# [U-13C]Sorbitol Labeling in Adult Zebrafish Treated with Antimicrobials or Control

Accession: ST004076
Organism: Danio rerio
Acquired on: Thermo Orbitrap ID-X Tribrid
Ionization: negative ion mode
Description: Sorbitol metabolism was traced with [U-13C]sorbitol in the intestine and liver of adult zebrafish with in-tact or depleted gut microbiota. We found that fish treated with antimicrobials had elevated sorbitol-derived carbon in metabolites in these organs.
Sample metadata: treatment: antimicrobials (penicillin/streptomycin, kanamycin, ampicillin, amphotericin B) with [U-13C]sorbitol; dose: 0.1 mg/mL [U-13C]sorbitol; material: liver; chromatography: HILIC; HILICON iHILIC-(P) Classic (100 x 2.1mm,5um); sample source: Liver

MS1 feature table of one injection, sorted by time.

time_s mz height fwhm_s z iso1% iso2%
77 70.817 7.8e3 5 - - -
77 341.269 7.5e3 3 - - -
77 378.174 6.3e3 6 - - -
77 407.317 6.3e3 5 - - -
77 70.313 5.3e3 4 - - -
77 567.536 5.2e3 2 - - -
77 410.328 5.1e3 4 - - -
77 346.206 4.8e3 5 - - -
77 535.473 4.4e3 2 - - -
77 114.020 4.2e3 4 - - -
77 156.005 3.4e3 7 - - -
77 69.808 3.2e3 3 - - -
77 376.159 3.0e3 4 - - -
77 267.160 2.7e3 3 - - -
77 305.179 5.8e4 7 - - -
77 389.291 4.7e4 6 1 29 -
77 354.174 4.0e4 6 1 24 -
77 205.159 1.7e4 7 1 15 -
77 225.149 1.4e4 6 - - -
77 271.227 1.1e4 5 - - -
77 452.247 9.0e3 7 - - -
77 293.212 7.1e3 5 - - -
77 415.307 6.8e3 6 - - -
77 540.300 6.1e3 7 - - -
77 187.097 5.2e3 6 - - -
77 537.489 5.2e3 4 - - -
77 334.205 4.6e3 5 - - -
77 432.279 4.3e3 7 - - -
77 437.291 4.2e3 5 - - -
77 341.179 4.1e3 3 - - -
78 241.217 8.3e4 5 1 14 -
78 330.174 2.4e4 6 - - -
78 315.254 2.2e4 5 1 21 -
78 257.139 2.0e4 4 - - -
78 295.227 1.4e4 6 - - -
78 68.996 1.1e4 3 - - -
78 412.343 1.0e4 6 - - -
78 413.291 1.0e4 6 - - -
78 511.473 1.0e4 4 - - -
78 173.424 9.8e3 4 - - -
